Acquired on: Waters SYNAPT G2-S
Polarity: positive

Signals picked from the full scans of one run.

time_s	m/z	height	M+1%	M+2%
616	300.289	3.0e3	-	-
616	561.376	2.6e3	30	-
616	237.221	1.8e3	-	-
616	219.210	1.2e3	-	-
616	523.419	8.7e2	-	-
616	255.231	6.3e2	-	-
616	205.195	6.2e2	-	-
616	135.117	4.6e2	-	-
616	633.867	4.2e2	-	-
616	718.371	3.7e2	-	-
617	223.205	1.1e3	-	-
617	370.312	8.4e2	-	-
617	816.703	7.8e2	-	-
617	636.389	6.3e2	-	-
617	644.333	4.6e2	-	-
617	680.913	4.1e2	-	-
619	305.246	7.8e2	-	-
619	696.352	6.3e2	-	-
619	686.386	4.8e2	-	-
619	341.304	3.9e2	-	-
620	427.243	1.8e3	-	-
620	517.350	1.8e3	32	-
620	443.218	1.6e3	-	-
620	479.393	1.2e3	-	-
620	235.205	8.8e2	-	-
620	691.493	8.2e2	-	-
620	244.885	4.2e2	-	-
620	477.187	4.1e2	-	-
621	496.420	1.9e3	28	-
621	217.195	5.3e2	-	-
621	375.213	5.0e2	-	-
621	281.099	5.0e2	-	-
621	581.838	4.5e2	-	-
621	476.327	4.5e2	-	-
622	337.273	1.0e3	-	-
622	663.449	8.6e2	-	-
622	705.504	6.8e2	-	-
622	686.538	5.6e2	-	-
622	688.362	5.3e2	-	-
622	707.475	4.4e2	-	-
623	620.414	4.9e2	-	-
623	653.405	4.6e2	-	-
623	611.853	4.4e2	-	-
624	299.257	2.7e3	-	-
624	473.323	8.5e2	-	-
624	647.469	8.4e2	-	-
624	730.564	7.3e2	-	-
624	656.383	5.9e2	-	-
624	385.179	5.6e2	-	-
624	663.871	5.3e2	-	-
625	351.251	1.3e3	-	-
625	435.367	1.0e3	-	-
625	642.514	8.2e2	-	-
625	735.520	7.3e2	-	-
625	271.205	5.7e2	-	-
625	273.167	5.2e2	-	-
625	901.744	4.6e2	-	-
626	367.189	1.9e3	-	-
626	581.900	4.7e2	-	-
628	603.443	1.1e3	-	-
628	619.420	6.9e2	-	-
628	659.980	6.2e2	-	-
628	714.475	5.5e2	-	-
629	598.487	1.1e3	53	-
629	283.263	8.4e2	-	-
629	164.102	5.3e2	-	-
630	666.602	2.8e3	54	-
630	382.254	6.3e2	-	-
631	243.884	2.7e3	-	-
631	547.360	2.1e3	-	-
631	570.457	1.4e3	-	-
631	245.880	1.2e3	-	-
631	575.411	9.9e2	-	-
631	197.996	9.3e2	-	-
632	503.334	2.9e3	-	-
632	526.430	2.3e3	-	-
632	531.384	2.1e3	-	-
632	554.461	1.4e3	-	-
632	692.618	1.2e3	-	-
632	575.393	1.0e3	-	-
632	215.889	9.2e2	-	-
632	692.461	8.6e2	-	-
632	156.132	6.1e2	-	-
632	241.203	5.9e2	-	-
633	482.404	3.1e3	-	-
633	465.377	2.2e3	-	-
633	559.417	2.0e3	-	-
633	438.378	1.5e3	-	-
633	654.601	1.2e3	-	-
633	510.437	9.2e2	-	-
633	640.445	6.5e2	-	-
633	140.951	5.8e2	-	-
633	125.964	5.3e2	-	-
634	126.967	2.6e3	-	-
634	337.234	2.6e3	-	-
634	415.282	2.5e3	-	-
634	135.970	1.1e3	-	-
634	127.965	6.5e2	-	-
634	199.997	5.5e2	-	-
635	154.990	2.7e3	-	-
635	219.211	7.3e2	-	-
635	672.926	7.3e2	-	-
635	677.892	6.9e2	-	-
635	337.105	6.9e2	-	-
635	101.958	6.6e2	-	-
635	706.491	5.9e2	-	-
635	664.438	5.8e2	-	-
635	421.233	5.4e2	-	-
636	531.366	6.4e2	-	-
636	816.653	6.1e2	-	-
637	133.974	2.6e3	-	-
637	515.391	2.2e3	-	-
637	626.424	6.4e2	-	-
638	120.965	1.3e3	-	-
638	111.969	1.2e3	-	-
638	283.263	8.4e2	-	-
638	140.976	7.8e2	-	-
638	789.613	6.8e2	-	-
638	173.973	6.0e2	-	-
639	102.954	1.8e3	-	-
639	661.955	8.0e2	-	-
639	799.671	6.5e2	-	-
639	210.171	6.1e2	-	-
640	691.960	1.3e3	-	-
640	901.737	6.5e2	-	-
642	174.128	2.3e3	-	-
642	694.634	2.2e3	-	-
642	156.991	1.1e3	-	-
642	114.965	8.1e2	-	-
642	887.733	7.7e2	-	-
642	403.110	7.0e2	-	-
642	231.099	6.7e2	-	-
642	321.131	6.1e2	-	-
643	815.656	1.2e3	-	-
643	148.962	9.6e2	-	-
643	801.653	7.6e2	-	-
644	313.274	2.9e3	-	-
644	471.365	1.7e3	32	-
644	123.965	9.1e2	-	-
644	113.107	8.6e2	-	-
644	681.995	6.8e2	-	-
644	210.135	6.8e2	-	-
644	787.670	6.4e2	-	-
645	131.974	2.7e3	-	-
645	141.958	2.0e3	-	-
645	341.245	1.5e3	-	-
645	112.967	1.1e3	-	-
645	145.981	1.1e3	-	-
645	381.204	9.5e2	-	-
645	114.958	8.4e2	-	-
645	825.691	6.8e2	-	-
646	137.965	1.4e3	-	-
646	125.970	1.1e3	-	-
646	168.988	9.5e2	-	-
646	919.712	9.2e2	-	-
646	155.975	8.0e2	-	-
646	370.355	7.3e2	-	-
646	702.928	6.8e2	-	-
646	132.947	6.6e2	-	-
646	917.701	6.2e2	-	-
646	237.182	6.1e2	-	-
647	185.997	1.1e3	-	-
647	241.236	9.1e2	-	-
647	118.086	8.6e2	-	-
647	241.203	7.8e2	-	-
647	867.686	6.9e2	-	-
647	887.717	6.5e2	-	-
648	143.981	3.2e3	-	-
648	184.001	2.9e3	-	-
648	169.108	1.2e3	-	-
648	580.536	9.3e2	-	-
648	607.564	7.3e2	-	-
649	138.980	1.5e3	-	-
649	128.961	1.3e3	-	-
649	810.752	7.7e2	-	-
649	133.076	6.8e2	-	-
649	628.400	6.2e2	-	-
650	166.993	1.5e3	-	-
650	111.078	1.4e3	-	-
650	672.925	9.8e2	-	-
650	194.118	7.0e2	-	-
651	170.096	2.5e3	-	-
651	150.112	2.3e3	-	-
651	733.538	8.1e2	-	-
651	606.552	7.4e2	-	-
651	101.958	7.4e2	-	-
651	429.088	7.1e2	-	-
651	179.110	6.4e2	-	-
651	663.873	5.8e2	-	-
652	606.385	6.1e2	-	-
654	843.735	1.6e3	-	-
654	169.984	1.2e3	-	-
654	207.018	1.2e3	-	-
654	184.073	9.8e2	-	-
654	183.124	9.7e2	-	-
654	659.482	9.5e2	-	-
654	156.113	9.2e2	-	-
654	797.741	7.5e2	-	-
655	457.349	3.1e3	-	-
655	385.271	2.0e3	-	-
